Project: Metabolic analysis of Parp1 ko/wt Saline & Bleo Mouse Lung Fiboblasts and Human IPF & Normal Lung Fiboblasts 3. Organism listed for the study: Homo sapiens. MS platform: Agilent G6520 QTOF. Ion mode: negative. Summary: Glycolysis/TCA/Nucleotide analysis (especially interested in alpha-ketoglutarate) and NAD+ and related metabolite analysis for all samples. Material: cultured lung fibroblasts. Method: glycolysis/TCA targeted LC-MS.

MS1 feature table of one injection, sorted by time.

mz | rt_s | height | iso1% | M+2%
693.971 | 1476 | 6.2e2 | - | -
116.969 | 1477 | 1.0e3 | - | -
208.070 | 1477 | 6.3e2 | - | -
1010.022 | 1478 | 5.8e2 | - | -
725.533 | 1478 | 5.7e2 | - | -
983.321 | 1478 | 4.7e2 | - | -
152.938 | 1479 | 6.6e2 | - | -
439.870 | 1479 | 6.6e2 | - | -
121.034 | 1480 | 8.0e2 | - | -
219.845 | 1481 | 4.7e2 | - | -
284.266 | 1482 | 7.5e2 | - | -
150.934 | 1482 | 4.8e2 | - | -
274.877 | 1482 | 4.8e2 | - | -
534.807 | 1483 | 5.4e2 | - | -
248.971 | 1483 | 5.3e2 | - | -
193.053 | 1484 | 9.2e2 | - | -
256.235 | 1484 | 8.7e2 | - | -
331.919 | 1484 | 7.9e2 | - | -
257.816 | 1484 | 6.4e2 | - | -
940.007 | 1485 | 1.1e3 | - | -
856.980 | 1485 | 9.0e2 | - | -
989.011 | 1485 | 7.3e2 | - | -
969.004 | 1485 | 7.1e2 | - | -
171.135 | 1485 | 7.0e2 | - | -
865.999 | 1485 | 6.4e2 | - | -
1177.235 | 1485 | 6.1e2 | - | -
887.987 | 1485 | 6.0e2 | - | -
728.991 | 1485 | 5.9e2 | - | -
1046.010 | 1485 | 5.3e2 | - | -
313.905 | 1486 | 8.5e2 | - | -
287.908 | 1486 | 6.4e2 | - | -
984.016 | 1487 | 1.1e3 | - | -
272.882 | 1487 | 9.9e2 | - | -
380.904 | 1487 | 8.9e2 | - | -
276.930 | 1488 | 9.0e2 | - | -
248.044 | 1488 | 6.2e2 | - | -
255.818 | 1488 | 5.5e2 | - | -
439.870 | 1490 | 5.5e2 | - | -
379.911 | 1490 | 4.9e2 | - | -
274.880 | 1491 | 5.5e2 | - | -
289.908 | 1491 | 4.6e2 | - | -
194.903 | 1495 | 9.2e2 | - | -
313.909 | 1495 | 7.8e2 | - | -
338.896 | 1495 | 7.4e2 | - | -
397.862 | 1495 | 5.2e2 | - | -
364.886 | 1496 | 6.7e2 | - | -
191.018 | 1497 | 6.6e2 | - | -
208.069 | 1499 | 6.2e2 | - | -
241.216 | 1499 | 5.0e2 | - | -
119.136 | 1500 | 9.5e2 | - | -
121.032 | 1501 | 6.5e2 | - | -
305.023 | 1501 | 5.4e2 | - | -
331.917 | 1502 | 9.1e2 | - | -
193.055 | 1502 | 8.8e2 | - | -
212.931 | 1502 | 7.2e2 | - | -
116.964 | 1502 | 7.2e2 | - | -
284.266 | 1502 | 6.1e2 | - | -
191.019 | 1503 | 6.1e2 | - | -
143.106 | 1504 | 6.8e2 | - | -
325.017 | 1504 | 5.0e2 | - | -
152.935 | 1506 | 5.9e2 | - | -
989.026 | 1506 | 4.8e2 | - | -
214.913 | 1507 | 6.6e2 | - | -
534.806 | 1509 | 5.0e2 | - | -
755.982 | 1510 | 9.7e2 | - | -
338.894 | 1511 | 7.8e2 | - | -
260.920 | 1511 | 7.7e2 | - | -
209.932 | 1512 | 1.0e3 | - | -
287.910 | 1513 | 8.1e2 | - | -
156.943 | 1514 | 1.1e3 | - | -
263.049 | 1515 | 7.2e2 | - | -
274.878 | 1516 | 5.6e2 | - | -
214.914 | 1517 | 5.9e2 | - | -
208.073 | 1518 | 7.3e2 | - | -
230.915 | 1518 | 5.5e2 | - | -
186.973 | 1521 | 7.7e2 | - | -
191.019 | 1521 | 6.6e2 | - | -
272.886 | 1522 | 1.0e3 | - | -
709.934 | 1522 | 9.8e2 | - | -
884.004 | 1522 | 4.8e2 | - | -
176.042 | 1523 | 9.2e2 | - | -
1080.003 | 1523 | 7.3e2 | - | -
115.074 | 1524 | 5.8e2 | - | -
255.821 | 1524 | 5.7e2 | - | -
209.066 | 1524 | 5.3e2 | - | -
299.003 | 1525 | 7.8e2 | - | -
725.531 | 1526 | 1.1e3 | 51 | -
1010.020 | 1526 | 1.1e3 | - | -
481.965 | 1526 | 9.0e2 | - | -
727.549 | 1526 | 8.4e2 | 56 | -
1163.194 | 1526 | 8.1e2 | 44 | -
777.003 | 1526 | 7.4e2 | - | -
887.991 | 1526 | 7.3e2 | - | -
221.023 | 1526 | 7.3e2 | - | -
782.001 | 1526 | 7.2e2 | - | -
868.002 | 1526 | 7.1e2 | - | -
429.009 | 1526 | 7.0e2 | - | -
866.999 | 1526 | 6.6e2 | - | -
511.014 | 1526 | 6.6e2 | - | -
963.003 | 1526 | 6.4e2 | - | -
723.517 | 1526 | 6.3e2 | - | -
1009.002 | 1526 | 5.3e2 | - | -
381.004 | 1526 | 4.6e2 | - | -
1080.010 | 1527 | 1.1e3 | - | -
994.023 | 1527 | 7.0e2 | - | -
866.009 | 1527 | 5.5e2 | - | -
1005.003 | 1527 | 5.2e2 | - | -
118.969 | 1529 | 6.1e2 | - | -
173.077 | 1529 | 6.1e2 | - | -
969.986 | 1529 | 5.4e2 | - | -
137.934 | 1529 | 4.7e2 | - | -
709.942 | 1530 | 9.1e2 | - | -
179.017 | 1530 | 7.2e2 | - | -
781.025 | 1530 | 6.0e2 | - | -
1036.040 | 1530 | 4.7e2 | - | -
1007.999 | 1531 | 1.1e3 | - | -
969.005 | 1531 | 9.6e2 | - | -
233.926 | 1531 | 9.3e2 | - | -
909.993 | 1531 | 9.0e2 | - | -
549.009 | 1531 | 8.9e2 | - | -
591.986 | 1531 | 8.5e2 | - | -
279.230 | 1531 | 5.7e2 | - | -
228.157 | 1531 | 5.4e2 | - | -
469.942 | 1532 | 9.1e2 | - | -
331.916 | 1532 | 8.6e2 | - | -
127.001 | 1532 | 5.4e2 | - | -
329.920 | 1533 | 7.0e2 | - | -
534.805 | 1533 | 4.9e2 | - | -
83.011 | 1535 | 9.7e2 | - | -
1178.240 | 1535 | 9.5e2 | - | -
269.245 | 1535 | 9.2e2 | - | -
311.296 | 1535 | 8.4e2 | - | -
310.903 | 1535 | 8.1e2 | - | -
143.107 | 1535 | 8.0e2 | - | -
589.000 | 1535 | 7.9e2 | - | -
1015.983 | 1535 | 4.6e2 | - | -
150.934 | 1536 | 5.0e2 | - | -
313.910 | 1537 | 9.3e2 | - | -
156.947 | 1537 | 9.1e2 | - | -
487.289 | 1537 | 5.6e2 | - | -
959.978 | 1538 | 1.1e3 | - | -
194.935 | 1538 | 5.9e2 | - | -
1007.989 | 1538 | 5.6e2 | - | -
260.918 | 1539 | 9.5e2 | - | -
211.931 | 1539 | 5.7e2 | - | -
318.887 | 1539 | 5.0e2 | - | -
230.915 | 1539 | 4.6e2 | - | -
397.864 | 1541 | 5.3e2 | - | -
196.901 | 1542 | 5.2e2 | - | -
338.897 | 1544 | 8.4e2 | - | -
116.966 | 1545 | 6.0e2 | - | -
335.900 | 1548 | 1.1e3 | - | -
1005.976 | 1551 | 8.0e2 | - | -
305.018 | 1551 | 6.0e2 | - | -
984.148 | 1551 | 4.7e2 | - | -
260.919 | 1552 | 1.0e3 | - | -
211.930 | 1552 | 4.6e2 | - | -
440.870 | 1553 | 8.8e2 | - | -
223.021 | 1553 | 6.1e2 | - | -
227.201 | 1553 | 5.3e2 | - | -
214.915 | 1553 | 5.2e2 | - | -
276.931 | 1554 | 1.1e3 | - | -
119.136 | 1555 | 9.9e2 | - | -
329.922 | 1555 | 8.6e2 | - | -
989.018 | 1555 | 4.7e2 | - | -
281.251 | 1556 | 4.6e2 | - | -
380.906 | 1558 | 6.2e2 | - | -
439.874 | 1558 | 4.7e2 | - | -
234.921 | 1560 | 1.1e3 | - | -
259.918 | 1560 | 1.1e3 | - | -
311.909 | 1561 | 9.8e2 | - | -
194.904 | 1561 | 9.3e2 | - | -
117.000 | 1561 | 4.9e2 | - | -
194.907 | 1563 | 1.0e3 | - | -
755.983 | 1563 | 9.3e2 | - | -
212.931 | 1564 | 5.5e2 | - | -
882.021 | 1564 | 5.2e2 | - | -
152.933 | 1564 | 4.9e2 | - | -
209.068 | 1564 | 4.8e2 | - | -
227.198 | 1565 | 5.4e2 | - | -
281.246 | 1566 | 6.8e2 | - | -
176.982 | 1566 | 6.7e2 | - | -
255.821 | 1566 | 6.4e2 | - | -
331.914 | 1569 | 9.4e2 | - | -
1007.989 | 1569 | 5.4e2 | - | -
174.058 | 1569 | 5.1e2 | - | -
209.064 | 1570 | 5.8e2 | - | -
214.912 | 1571 | 6.7e2 | - | -
728.994 | 1571 | 5.8e2 | - | -
119.136 | 1573 | 9.9e2 | - | -
116.966 | 1573 | 5.9e2 | - | -
285.048 | 1573 | 5.8e2 | - | -
177.039 | 1573 | 5.7e2 | - | -
276.935 | 1574 | 1.1e3 | - | -
287.910 | 1574 | 6.8e2 | - | -
121.032 | 1574 | 5.4e2 | - | -
299.003 | 1575 | 5.1e2 | - | -
1005.983 | 1576 | 5.9e2 | - | -
882.029 | 1576 | 5.8e2 | - | -
211.930 | 1576 | 5.6e2 | - | -
310.900 | 1579 | 8.1e2 | - | -
212.930 | 1579 | 5.1e2 | - | -
256.237 | 1581 | 9.0e2 | - | -
272.883 | 1581 | 8.1e2 | - | -
335.901 | 1582 | 1.1e3 | - | -
227.201 | 1582 | 4.7e2 | - | -
311.908 | 1583 | 9.2e2 | - | -
305.023 | 1583 | 4.7e2 | - | -
211.934 | 1584 | 5.9e2 | - | -
248.970 | 1584 | 5.4e2 | - | -
364.888 | 1585 | 6.9e2 | - | -
285.048 | 1585 | 5.4e2 | - | -
214.915 | 1586 | 6.6e2 | - | -
248.043 | 1586 | 4.8e2 | - | -
198.953 | 1588 | 5.4e2 | - | -
196.906 | 1590 | 5.5e2 | - | -
313.907 | 1591 | 1.0e3 | - | -
755.980 | 1591 | 9.0e2 | - | -
285.099 | 1592 | 1.1e3 | - | -
287.913 | 1592 | 7.7e2 | - | -
214.913 | 1595 | 7.6e2 | - | -
130.086 | 1596 | 4.8e2 | - | -
1007.997 | 1596 | 4.7e2 | - | -
257.822 | 1596 | 4.7e2 | - | -
827.983 | 1597 | 8.5e2 | - | -
364.891 | 1597 | 6.2e2 | - | -
276.932 | 1598 | 8.6e2 | - | -
177.041 | 1598 | 6.8e2 | - | -
198.955 | 1598 | 6.6e2 | - | -
260.917 | 1599 | 9.9e2 | - | -
331.917 | 1599 | 8.6e2 | - | -
152.936 | 1601 | 5.0e2 | - | -
470.256 | 1601 | 4.6e2 | - | -
134.894 | 1602 | 6.7e2 | - | -
827.991 | 1605 | 9.3e2 | - | -
996.271 | 1605 | 7.6e2 | - | -
1080.009 | 1605 | 6.3e2 | - | -
211.931 | 1605 | 5.8e2 | - | -
176.983 | 1605 | 5.3e2 | - | -
866.002 | 1605 | 4.8e2 | - | -
197.807 | 1606 | 6.1e2 | - | -
212.928 | 1606 | 5.9e2 | - | -
364.888 | 1606 | 5.6e2 | - | -
1176.246 | 1607 | 9.9e2 | - | -
806.230 | 1607 | 7.8e2 | - | -
1063.027 | 1607 | 5.7e2 | - | -
177.037 | 1608 | 5.9e2 | - | -
489.284 | 1608 | 5.1e2 | - | -
219.843 | 1609 | 6.8e2 | - | -
209.064 | 1610 | 6.6e2 | - | -
299.004 | 1610 | 5.0e2 | - | -
195.810 | 1611 | 6.4e2 | - | -
208.070 | 1612 | 9.7e2 | - | -
978.971 | 1612 | 7.3e2 | - | -
186.972 | 1612 | 6.8e2 | - | -
297.819 | 1614 | 5.0e2 | - | -
310.901 | 1616 | 9.1e2 | - | -
194.903 | 1616 | 8.3e2 | - | -
364.889 | 1616 | 7.4e2 | - | -
221.844 | 1616 | 5.5e2 | - | -
285.046 | 1616 | 5.3e2 | - | -
253.019 | 1616 | 5.0e2 | - | -
171.137 | 1617 | 8.5e2 | - | -
314.902 | 1617 | 7.6e2 | - | -
219.842 | 1617 | 6.6e2 | - | -
173.077 | 1617 | 6.5e2 | - | -
607.377 | 1617 | 5.3e2 | - | -
332.915 | 1618 | 8.7e2 | - | -
287.912 | 1618 | 8.2e2 | - | -
248.969 | 1618 | 6.3e2 | - | -
529.290 | 1618 | 5.7e2 | - | -
137.937 | 1618 | 4.8e2 | - | -
191.017 | 1619 | 5.2e2 | - | -
1063.020 | 1620 | 7.6e2 | - | -
263.054 | 1620 | 6.6e2 | - | -
1034.983 | 1621 | 6.5e2 | - | -
152.937 | 1621 | 5.3e2 | - | -
515.284 | 1623 | 6.1e2 | - | -
423.094 | 1623 | 4.9e2 | - | -
313.910 | 1623 | 4.6e2 | - | -
325.018 | 1624 | 6.5e2 | - | -
194.905 | 1625 | 6.4e2 | - | -
503.273 | 1626 | 8.0e2 | - | -
470.256 | 1626 | 6.8e2 | - | -
221.841 | 1626 | 5.5e2 | - | -
199.168 | 1626 | 5.5e2 | - | -
331.919 | 1626 | 5.4e2 | - | -
637.349 | 1626 | 4.6e2 | - | -
197.807 | 1628 | 7.6e2 | - | -
581.957 | 1628 | 6.6e2 | - | -
284.266 | 1628 | 6.2e2 | - | -
661.370 | 1628 | 5.9e2 | - | -
909.055 | 1628 | 5.5e2 | - | -
121.031 | 1629 | 7.7e2 | - | -
444.239 | 1629 | 7.0e2 | - | -
663.345 | 1629 | 5.0e2 | - | -
882.029 | 1630 | 7.7e2 | - | -
416.268 | 1630 | 6.7e2 | - | -
236.174 | 1630 | 6.2e2 | - | -
129.093 | 1630 | 5.2e2 | - | -
501.267 | 1630 | 5.1e2 | - | -
305.021 | 1630 | 5.0e2 | - | -
195.812 | 1630 | 4.9e2 | - | -
430.964 | 1630 | 4.7e2 | - | -
1005.970 | 1631 | 8.5e2 | - | -
174.057 | 1631 | 7.6e2 | - | -
219.845 | 1631 | 6.7e2 | - | -
461.284 | 1631 | 5.4e2 | - | -
255.822 | 1632 | 9.4e2 | - | -
248.042 | 1632 | 8.7e2 | - | -
978.971 | 1632 | 6.3e2 | - | -
285.046 | 1632 | 5.8e2 | - | -
958.233 | 1632 | 5.6e2 | - | -
130.087 | 1632 | 4.9e2 | - | -
174.059 | 1633 | 5.2e2 | - | -
271.090 | 1633 | 4.9e2 | - | -
488.282 | 1634 | 6.5e2 | - | -
472.245 | 1634 | 5.3e2 | - | -
866.013 | 1634 | 5.1e2 | - | -
497.284 | 1634 | 4.8e2 | - | -
173.077 | 1636 | 4.6e2 | - | -
299.002 | 1637 | 6.4e2 | - | -
449.290 | 1637 | 5.3e2 | - | -
233.923 | 1639 | 1.1e3 | - | -
227.202 | 1639 | 1.1e3 | - | -
489.279 | 1639 | 1.0e3 | - | -
983.992 | 1639 | 9.6e2 | - | -
177.045 | 1639 | 6.9e2 | - | -
637.359 | 1639 | 4.9e2 | - | -
511.321 | 1639 | 4.6e2 | - | -
351.220 | 1640 | 1.0e3 | - | -
236.178 | 1640 | 7.7e2 | - | -
390.249 | 1640 | 5.4e2 | - | -
199.171 | 1640 | 5.3e2 | - | -
940.004 | 1640 | 5.2e2 | - | -
116.970 | 1641 | 1.1e3 | - | -
635.356 | 1641 | 7.9e2 | - | -
437.266 | 1641 | 5.7e2 | - | -
441.125 | 1641 | 5.2e2 | - | -
1177.240 | 1642 | 6.0e2 | - | -
171.140 | 1643 | 7.6e2 | - | -
136.890 | 1643 | 5.5e2 | - | -
463.284 | 1643 | 4.8e2 | - | -
325.015 | 1644 | 7.8e2 | - | -
310.902 | 1644 | 6.0e2 | - | -
380.990 | 1644 | 5.8e2 | - | -
271.155 | 1645 | 9.7e2 | - | -
1080.011 | 1645 | 6.0e2 | - | -
663.345 | 1645 | 5.7e2 | - | -
501.262 | 1645 | 5.5e2 | - | -
211.063 | 1645 | 5.1e2 | - | -
312.172 | 1646 | 1.1e3 | - | -
209.067 | 1646 | 6.8e2 | - | -
271.157 | 1647 | 9.2e2 | - | -
249.158 | 1647 | 7.6e2 | - | -
177.039 | 1647 | 7.4e2 | - | -
419.010 | 1647 | 5.6e2 | - | -
130.089 | 1647 | 5.1e2 | - | -
294.185 | 1648 | 4.9e2 | - | -
121.033 | 1649 | 7.9e2 | - | -
115.075 | 1649 | 6.9e2 | - | -
274.052 | 1649 | 6.7e2 | - | -
310.897 | 1649 | 6.3e2 | - | -
489.280 | 1650 | 7.7e2 | - | -
257.923 | 1650 | 7.1e2 | - | -
279.225 | 1650 | 5.4e2 | - | -
332.916 | 1651 | 9.7e2 | - | -
444.239 | 1651 | 6.0e2 | - | -
982.399 | 1651 | 5.7e2 | - | -
325.015 | 1652 | 7.9e2 | - | -
233.925 | 1653 | 9.7e2 | - | -
250.976 | 1653 | 5.0e2 | - | -
199.170 | 1654 | 7.6e2 | - | -
259.922 | 1654 | 6.8e2 | - | -
174.057 | 1654 | 6.0e2 | - | -
331.917 | 1654 | 4.6e2 | - | -
351.222 | 1655 | 5.7e2 | - | -
214.912 | 1656 | 6.6e2 | - | -
513.298 | 1656 | 5.0e2 | - | -
212.929 | 1656 | 4.9e2 | - | -
299.003 | 1657 | 7.9e2 | - | -
263.056 | 1657 | 7.4e2 | - | -
310.902 | 1657 | 6.2e2 | - | -
186.975 | 1657 | 5.5e2 | - | -
693.970 | 1657 | 5.0e2 | - | -
345.086 | 1657 | 4.6e2 | - | -
327.016 | 1657 | 4.6e2 | - | -
909.047 | 1658 | 4.9e2 | - | -
155.947 | 1659 | 8.2e2 | - | -
259.918 | 1659 | 5.4e2 | - | -
494.962 | 1659 | 4.8e2 | - | -
470.256 | 1660 | 7.5e2 | - | -
297.244 | 1660 | 6.7e2 | - | -
287.906 | 1661 | 8.5e2 | - | -
152.936 | 1661 | 5.8e2 | - | -
150.932 | 1661 | 5.1e2 | - | -
263.051 | 1662 | 7.9e2 | - | -
1007.998 | 1662 | 6.6e2 | - | -
661.369 | 1662 | 6.1e2 | - | -
279.230 | 1662 | 4.8e2 | - | -
